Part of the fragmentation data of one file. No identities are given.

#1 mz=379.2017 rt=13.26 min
m/z (Th) | Abundance
122.0959 | 330
146.0936 | 104
157.0883 | 162
158.0942 | 188
168.0896 | 210
172.0755 | 211
182.1130 | 119
184.0793 | 184
202.0846 | 238
214.0914 | 143
216.0998 | 450
218.1138 | 206
228.1020 | 999
321.1563 | 101

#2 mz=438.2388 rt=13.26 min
m/z (Th) | Abundance
438.2386 | 999

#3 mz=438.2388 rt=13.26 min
m/z (Th) | Abundance
110.0972 | 58
144.0782 | 81
172.0693 | 88
172.1060 | 90
176.0677 | 73
197.0857 | 102
218.0968 | 88
234.0863 | 58
294.1542 | 61
362.1838 | 94
363.1719 | 999
364.1725 | 317
396.9161 | 106
404.2550 | 62

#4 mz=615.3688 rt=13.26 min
m/z (Th) | Abundance
118.0655 | 661
136.1117 | 999
154.0611 | 481
164.1463 | 553
167.0706 | 610
169.0759 | 853
186.0918 | 653
202.0756 | 416
260.1452 | 360
363.1901 | 713
371.1550 | 853
492.2675 | 811
510.2942 | 372
571.3017 | 554

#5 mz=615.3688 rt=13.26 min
m/z (Th) | Abundance
123.1007 | 291
136.1062 | 267
168.0843 | 370
169.0762 | 331
202.0764 | 450
246.1285 | 299
382.1511 | 244
383.2461 | 255
492.2631 | 657
493.2625 | 263
555.3409 | 253
570.3081 | 278
572.3221 | 297
615.3665 | 999

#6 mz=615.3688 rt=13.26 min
m/z (Th) | Abundance
122.0951 | 808
136.1103 | 521
169.0720 | 999
221.1172 | 399
280.1794 | 364
293.1924 | 706
419.7686 | 418
460.2169 | 535
477.2369 | 374
512.3007 | 566
570.3084 | 666
572.3069 | 794
573.3095 | 943
615.3649 | 695

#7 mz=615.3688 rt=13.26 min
m/z (Th) | Abundance
144.1080 | 520
169.0763 | 518
197.0960 | 909
210.1213 | 427
250.1443 | 587
293.1897 | 459
309.1567 | 428
319.1126 | 699
331.2195 | 400
371.1550 | 576
402.1845 | 816
487.2403 | 602
513.3015 | 709
615.3635 | 999

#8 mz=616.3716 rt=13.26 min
m/z (Th) | Abundance
615.3693 | 999
616.3719 | 446

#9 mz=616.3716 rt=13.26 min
m/z (Th) | Abundance
124.1099 | 496
144.0715 | 463
150.1238 | 435
224.1215 | 368
264.1556 | 501
294.1307 | 433
295.1823 | 430
355.2108 | 410
439.2437 | 389
447.2070 | 434
456.2512 | 453
573.3268 | 926
586.3481 | 715
616.3693 | 999

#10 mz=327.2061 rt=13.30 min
m/z (Th) | Abundance
327.2063 | 999

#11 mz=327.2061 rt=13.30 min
m/z (Th) | Abundance
107.0704 | 158
110.0972 | 281
111.0772 | 150
130.0602 | 88
135.0841 | 86
144.0780 | 999
145.0838 | 389
198.0943 | 105
241.1411 | 91
266.1153 | 101
266.1476 | 115
267.1195 | 100
270.1488 | 117
309.1479 | 91

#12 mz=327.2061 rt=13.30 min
m/z (Th) | Abundance
111.0786 | 285
119.0498 | 91
127.0517 | 99
134.0435 | 197
143.1287 | 104
144.0789 | 999
145.0814 | 290
158.0605 | 195
180.0747 | 127
194.0932 | 178
212.0961 | 131
224.1405 | 219
275.1109 | 117
296.1603 | 126

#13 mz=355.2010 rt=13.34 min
m/z (Th) | Abundance
355.2014 | 999

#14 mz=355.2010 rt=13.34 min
m/z (Th) | Abundance
107.0698 | 406
110.0951 | 196
144.0802 | 999
146.0962 | 288
158.0977 | 220
193.0898 | 227
206.0890 | 190
225.1277 | 240
268.1371 | 249
281.1428 | 207
308.1524 | 243
309.1662 | 289
337.1871 | 189
355.1988 | 286

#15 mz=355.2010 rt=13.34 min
m/z (Th) | Abundance
110.0924 | 811
120.0819 | 390
122.0931 | 653
124.1100 | 999
133.0617 | 310
144.0809 | 891
212.1265 | 309
236.1443 | 369
250.1519 | 356
268.1294 | 544
277.1637 | 404
294.1512 | 335
295.1432 | 307
337.1853 | 444

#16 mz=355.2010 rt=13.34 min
m/z (Th) | Abundance
108.0798 | 482
144.0851 | 999
160.0742 | 475
164.0772 | 814
170.0598 | 657
172.0791 | 994
193.0856 | 513
222.0936 | 740
234.1184 | 516
237.1455 | 482
249.0948 | 529
261.1345 | 659
338.1791 | 440
355.2063 | 764

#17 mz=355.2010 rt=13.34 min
m/z (Th) | Abundance
110.0955 | 410
132.0764 | 484
144.0775 | 741
193.0927 | 547
197.0800 | 465
211.1044 | 612
212.1252 | 541
243.1208 | 503
263.1265 | 552
266.1094 | 554
280.1317 | 539
294.1563 | 999
308.1529 | 403
309.1603 | 399

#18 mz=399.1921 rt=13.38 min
m/z (Th) | Abundance
399.1908 | 999

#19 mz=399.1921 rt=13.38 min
m/z (Th) | Abundance
107.0721 | 334
110.0919 | 298
121.0855 | 340
122.0977 | 999
144.0721 | 780
146.0946 | 413
147.0638 | 267
161.0698 | 480
167.0936 | 748
203.0870 | 418
216.1006 | 423
221.1054 | 388
233.0797 | 283
334.1903 | 394

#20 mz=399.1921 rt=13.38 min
m/z (Th) | Abundance
122.0978 | 999
138.0526 | 416
139.0703 | 408
142.0649 | 375
152.0674 | 309
161.0591 | 268
166.0833 | 356
167.0931 | 687
176.0683 | 393
202.0790 | 286
216.0954 | 510
229.1138 | 314
265.1404 | 321
399.1913 | 293

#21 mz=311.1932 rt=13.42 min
m/z (Th) | Abundance
295.1883 | 20
296.1885 | 10
297.1959 | 999
298.1992 | 210
299.2021 | 24
303.1965 | 67
304.1940 | 12
308.1893 | 122
309.1914 | 19
311.1926 | 256

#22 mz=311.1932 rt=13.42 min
m/z (Th) | Abundance
107.0859 | 493
111.0807 | 749
112.1145 | 307
122.0217 | 328
130.0632 | 999
136.0846 | 322
143.0818 | 346
144.0787 | 905
147.0694 | 362
158.0955 | 528
224.1355 | 780
227.1055 | 346
239.1202 | 340
250.1195 | 316

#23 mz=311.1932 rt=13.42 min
m/z (Th) | Abundance
111.0828 | 453
117.0526 | 528
144.0821 | 357
154.1189 | 613
158.0926 | 999
185.1055 | 539
208.0784 | 576
210.0930 | 367
211.1271 | 395
257.0948 | 360
264.0918 | 549
278.1136 | 366
291.1492 | 639
294.1418 | 445

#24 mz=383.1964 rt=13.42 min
m/z (Th) | Abundance
379.2032 | 13
381.1996 | 6
383.1972 | 999

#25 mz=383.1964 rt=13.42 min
m/z (Th) | Abundance
108.0756 | 285
122.0930 | 318
123.1006 | 420
168.0977 | 505
182.0938 | 331
199.0032 | 284
208.1141 | 631
216.0895 | 421
228.0967 | 999
237.1035 | 356
263.1351 | 338
283.1076 | 308
293.1700 | 366
366.1885 | 361

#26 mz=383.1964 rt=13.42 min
m/z (Th) | Abundance
108.0814 | 444
136.1109 | 425
147.0587 | 640
151.0438 | 326
158.0874 | 494
169.0668 | 333
182.0018 | 359
182.1268 | 387
188.1021 | 329
208.1080 | 410
228.1026 | 999
229.1038 | 507
339.1675 | 313
346.1858 | 323

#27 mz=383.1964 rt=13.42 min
m/z (Th) | Abundance
115.0560 | 328
157.0866 | 443
168.0863 | 411
170.0906 | 290
184.0679 | 427
197.1100 | 331
202.0807 | 802
204.0945 | 291
216.0975 | 965
219.0937 | 285
220.1091 | 281
228.1022 | 999
229.1022 | 458
383.1986 | 300

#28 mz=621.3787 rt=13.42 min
m/z (Th) | Abundance
124.1113 | 853
133.0992 | 430
138.1239 | 565
171.0614 | 658
186.0922 | 434
224.1291 | 913
255.1861 | 426
282.1576 | 999
367.2136 | 445
381.1873 | 507
395.2063 | 454
435.2499 | 519
438.2533 | 754
445.2248 | 358

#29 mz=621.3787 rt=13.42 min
m/z (Th) | Abundance
111.0763 | 235
124.1090 | 579
130.0637 | 322
170.0952 | 318
212.1305 | 305
223.1222 | 243
237.1336 | 999
252.1231 | 229
264.1308 | 257
275.1107 | 186
367.1561 | 194
395.2060 | 190
408.1673 | 313
438.2506 | 713

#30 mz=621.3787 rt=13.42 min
m/z (Th) | Abundance
108.0793 | 779
124.1101 | 634
158.0941 | 457
213.1400 | 420
237.1372 | 544
252.1593 | 408
294.1999 | 380
325.2023 | 450
352.1466 | 420
367.1745 | 999
381.1970 | 586
407.1956 | 367
438.2485 | 525
439.2468 | 637
